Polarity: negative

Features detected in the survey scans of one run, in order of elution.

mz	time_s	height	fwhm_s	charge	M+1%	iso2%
294.171	1015	1.9e1	9	-	-	-
637.134	1015	1.9e1	6	-	-	-
692.526	1015	1.8e1	10	-	-	-
171.869	1015	6.1e0	8	-	-	-
159.885	1016	1.8e1	16	-	-	-
135.900	1016	1.0e1	14	-	-	-
339.196	1016	9.1e0	7	-	-	-
219.976	1017	2.8e1	10	-	-	-
593.143	1017	1.4e1	7	-	-	-
667.495	1018	1.3e1	17	-	-	-
696.530	1018	1.2e1	8	-	-	-
144.880	1019	2.2e1	20	-	-	-
169.871	1019	1.8e1	31	-	-	-
294.168	1020	3.4e1	12	-	-	-
169.981	1020	2.4e1	6	-	-	-
162.889	1020	2.2e1	52	-	-	-
425.087	1020	2.0e1	16	-	-	-
927.195	1020	1.9e1	7	-	-	-
167.872	1022	1.5e1	7	-	-	-
242.802	1022	9.9e0	5	-	-	-
469.277	1022	9.1e0	8	-	-	-
1001.216	1023	2.8e1	14	-	-	-
806.600	1023	2.2e1	21	-	-	-
667.481	1023	1.4e1	8	-	-	-
130.985	1023	8.7e0	6	-	-	-
693.528	1024	1.2e1	9	-	-	-
428.972	1024	9.1e0	5	-	-	-
645.521	1025	1.5e1	15	-	-	-
218.819	1025	1.3e1	12	-	-	-
682.495	1025	1.0e1	11	-	-	-
116.096	1025	9.1e0	11	-	-	-
618.960	1025	7.1e0	10	-	-	-
184.858	1027	2.1e1	22	-	-	-
198.856	1027	1.5e1	41	-	-	-
947.201	1027	9.1e0	9	-	-	-
457.297	1027	4.1e0	7	-	-	-
805.606	1028	3.3e1	30	-	-	-
201.848	1028	3.0e1	16	-	-	-
258.975	1028	2.1e1	11	-	-	-
142.877	1028	1.7e1	9	-	-	-
132.920	1028	1.1e1	15	-	-	-
1001.242	1029	2.3e1	24	-	-	-
116.185	1029	2.1e1	20	-	-	-
168.985	1029	1.3e1	35	-	-	-
353.179	1029	9.7e0	10	-	-	-
236.804	1029	6.1e0	13	-	-	-
715.158	1031	2.0e1	13	-	-	-
244.808	1031	1.2e1	7	-	-	-
180.834	1031	1.2e1	10	-	-	-
384.692	1031	7.7e0	9	-	-	-
523.310	1032	6.7e0	8	-	-	-
169.980	1033	3.3e1	15	-	-	-
805.186	1033	1.8e1	15	-	-	-
318.976	1033	1.2e1	10	-	-	-
315.164	1033	7.1e0	6	-	-	-
136.887	1034	1.3e1	23	-	-	-
683.465	1034	6.1e0	7	-	-	-
1001.242	1035	2.3e1	24	-	-	-
158.889	1035	1.1e1	16	-	-	-
789.189	1036	2.3e1	18	-	-	-
280.977	1036	8.0e0	8	-	-	-
143.892	1036	7.1e0	24	-	-	-
219.976	1037	3.3e1	28	-	-	-
258.973	1037	2.9e1	26	-	-	-
161.906	1037	9.4e0	7	-	-	-
478.979	1038	1.2e1	13	-	-	-
681.506	1039	2.4e1	12	-	-	-
320.723	1039	5.1e0	6	-	-	-
178.837	1040	3.2e1	35	-	-	-
144.917	1040	1.7e1	5	-	-	-
638.133	1040	1.4e1	11	-	-	-
759.593	1040	1.4e1	6	-	-	-
218.819	1040	8.1e0	6	-	-	-
196.995	1040	8.1e0	9	-	-	-
593.147	1041	1.2e1	16	-	-	-
764.547	1041	1.0e1	7	-	-	-
230.976	1041	7.1e0	14	-	-	-
117.051	1041	6.1e0	8	-	-	-
927.217	1042	2.4e1	36	-	-	-
681.520	1042	2.0e1	8	-	-	-
425.096	1042	2.0e1	14	-	-	-
265.137	1042	1.3e1	16	-	-	-
669.432	1042	9.0e0	9	-	-	-
645.502	1043	1.4e1	11	-	-	-
637.134	1044	2.3e1	12	-	-	-
142.879	1044	1.8e1	35	-	-	-
169.977	1045	2.9e1	7	-	-	-
160.888	1045	2.5e1	7	-	-	-
159.886	1045	1.8e1	31	-	-	-
791.182	1045	1.3e1	11	-	-	-
116.091	1045	8.9e0	9	-	-	-
146.959	1045	8.8e0	8	-	-	-
132.922	1045	8.3e0	10	-	-	-
517.108	1046	1.5e1	16	-	-	-
113.986	1046	8.1e0	11	-	-	-
462.985	1046	7.1e0	8	-	-	-
1001.229	1047	2.3e1	10	1	67	-
789.175	1047	1.8e1	12	-	-	-
164.887	1047	1.7e1	5	-	-	-
695.530	1048	3.3e1	6	-	-	-
144.913	1048	1.2e1	8	-	-	-
158.887	1048	8.0e0	7	-	-	-
180.833	1049	1.4e1	15	-	-	-
457.135	1049	6.1e0	6	-	-	-
125.925	1050	9.1e0	7	-	-	-
639.457	1051	1.4e1	8	-	-	-
134.890	1052	3.5e1	34	-	-	-
118.923	1052	1.5e1	36	-	-	-
323.174	1052	1.3e1	7	-	-	-
428.993	1052	9.1e0	7	-	-	-
517.117	1052	8.3e0	11	-	-	-
928.228	1053	5.1e0	13	-	-	-
169.982	1054	2.6e1	14	-	-	-
176.836	1054	1.7e1	28	-	-	-
161.884	1054	1.6e1	7	-	-	-
425.080	1054	1.6e1	6	-	-	-
426.087	1054	1.0e1	9	-	-	-
117.922	1056	3.2e1	8	-	-	-
763.545	1056	2.0e1	13	-	-	-
144.878	1057	2.1e1	15	-	-	-
146.958	1057	1.7e1	6	-	-	-
486.272	1058	2.0e1	23	-	-	-
265.136	1058	9.8e0	6	-	-	-
167.871	1059	2.8e1	24	-	-	-
789.185	1060	2.6e1	11	-	-	-
441.235	1060	2.3e1	6	-	-	-
161.893	1061	1.2e1	15	-	-	-
157.005	1062	2.9e1	9	-	-	-
292.981	1062	2.6e1	9	-	-	-
762.826	1062	2.0e1	6	-	-	-
125.925	1062	1.4e1	7	-	-	-
806.592	1065	2.6e1	10	-	-	-
620.824	1065	2.4e1	5	-	-	-
114.931	1065	1.7e1	9	-	-	-
791.186	1066	2.1e1	5	-	-	-
274.850	1071	3.2e1	8	-	-	-
103.917	1072	2.9e1	9	-	-	-
768.481	1074	3.0e1	7	-	-	-
137.003	1075	2.7e1	8	-	-	-
214.818	1076	3.2e1	5	-	-	-
618.611	1076	3.2e1	5	-	-	-
142.892	1077	2.7e1	23	-	-	-
184.882	1078	2.9e1	7	-	-	-
145.893	1078	2.7e1	10	-	-	-
497.609	1078	2.3e1	13	-	-	-
260.816	1078	2.0e1	15	-	-	-
375.702	1079	2.6e1	10	-	-	-
422.717	1081	3.6e1	11	-	-	-
391.693	1081	3.5e1	13	-	-	-
186.880	1081	3.2e1	16	-	-	-
192.882	1082	3.3e1	26	-	-	-
429.631	1082	3.3e1	11	-	-	-
244.849	1082	3.3e1	5	-	-	-
354.705	1082	3.2e1	9	-	-	-
140.894	1082	3.2e1	35	-	-	-
240.856	1082	2.8e1	12	-	-	-
163.884	1083	3.5e1	26	-	-	-
296.776	1083	3.4e1	12	-	-	-
354.711	1083	3.4e1	14	-	-	-
392.816	1083	3.3e1	7	-	-	-
184.885	1083	3.0e1	11	-	-	-
400.695	1084	3.3e1	16	-	-	-
680.495	1084	2.5e1	6	-	-	-
692.465	1085	3.2e1	12	-	-	-
766.421	1085	3.0e1	6	-	-	-
611.527	1085	2.8e1	6	-	-	-
694.464	1086	2.7e1	14	-	-	-
585.545	1087	3.5e1	14	-	-	-
708.474	1087	3.4e1	10	-	-	-
367.707	1087	3.3e1	9	-	-	-
736.432	1087	2.7e1	9	-	-	-
703.506	1087	2.3e1	8	-	-	-
770.403	1087	1.8e1	12	-	-	-
715.468	1088	3.1e1	10	-	-	-
187.885	1088	3.1e1	21	-	-	-
729.444	1088	2.2e1	10	-	-	-
246.930	1089	3.2e1	6	-	-	-
502.600	1090	3.5e1	15	-	-	-
166.887	1090	3.0e1	15	-	-	-
633.524	1090	2.5e1	5	-	-	-
407.688	1091	2.1e1	6	-	-	-
396.815	1091	2.1e1	9	-	-	-
693.460	1092	2.5e1	6	-	-	-
647.515	1092	2.2e1	8	-	-	-
378.701	1093	2.4e1	9	-	-	-
436.661	1094	3.1e1	10	-	-	-
247.936	1094	1.8e1	8	-	-	-
259.818	1095	1.7e1	8	-	-	-
145.893	1096	2.0e1	41	-	-	-
365.702	1097	3.6e1	9	-	-	-
580.551	1097	3.0e1	8	-	-	-
542.588	1097	2.7e1	4	-	-	-
447.746	1097	1.8e1	8	-	-	-
392.820	1098	2.8e1	7	-	-	-
479.648	1098	2.3e1	5	-	-	-
404.701	1099	3.5e1	14	-	-	-
511.593	1099	2.7e1	8	-	-	-
137.006	1099	2.7e1	8	-	-	-
670.522	1099	2.4e1	6	-	-	-
202.893	1099	1.8e1	11	-	-	-
